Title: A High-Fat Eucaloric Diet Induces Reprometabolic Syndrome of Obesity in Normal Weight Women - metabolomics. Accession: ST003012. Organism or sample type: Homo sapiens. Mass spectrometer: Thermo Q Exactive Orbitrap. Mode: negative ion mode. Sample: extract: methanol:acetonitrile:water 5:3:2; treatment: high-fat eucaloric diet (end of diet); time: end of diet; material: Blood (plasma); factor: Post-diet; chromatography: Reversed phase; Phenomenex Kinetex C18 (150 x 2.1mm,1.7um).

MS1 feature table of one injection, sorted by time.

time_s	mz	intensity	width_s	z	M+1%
163	361.237	3.0e5	2	-	-
163	69.808	1.9e5	2	-	-
163	337.192	1.5e5	2	-	-
163	226.073	1.1e5	25	-	-
163	315.210	8.4e4	1	-	-
163	227.069	7.7e4	5	-	-
163	831.603	6.0e4	1	-	-
163	329.249	3.1e5	2	-	-
163	419.152	1.2e5	2	-	-
163	67.726	1.1e5	2	-	-
163	139.061	6.9e4	13	-	-
164	463.344	9.3e4	5	-	-
164	108.032	5.5e4	2	-	-
164	116.923	1.4e5	20	-	-
164	305.198	5.5e4	5	-	-
165	230.104	2.5e5	3	-	-
165	279.112	1.7e5	2	-	-
165	77.013	1.1e5	11	-	-
165	245.116	1.0e5	30	-	-
165	270.111	9.7e4	17	-	-
165	113.071	7.8e4	5	-	-
165	211.082	7.4e4	6	-	-
165	256.132	7.3e4	5	-	-
165	465.307	6.7e4	3	-	-
165	203.093	2.2e5	2	-	-
165	195.067	1.7e5	2	-	-
165	170.071	1.6e5	2	-	-
165	392.283	1.5e5	17	-	-
165	146.965	1.4e5	16	-	-
165	263.105	1.1e5	30	-	-
165	290.116	1.1e5	3	-	-
165	238.110	9.3e4	6	-	-
165	217.854	8.2e4	11	-	-
165	129.975	8.0e4	7	-	-
165	205.966	7.9e4	2	-	-
165	332.138	7.5e4	2	-	-
165	791.564	6.9e4	5	-	-
165	451.292	6.9e4	4	-	-
165	474.388	5.8e4	4	-	-
165	93.824	5.7e4	4	-	-
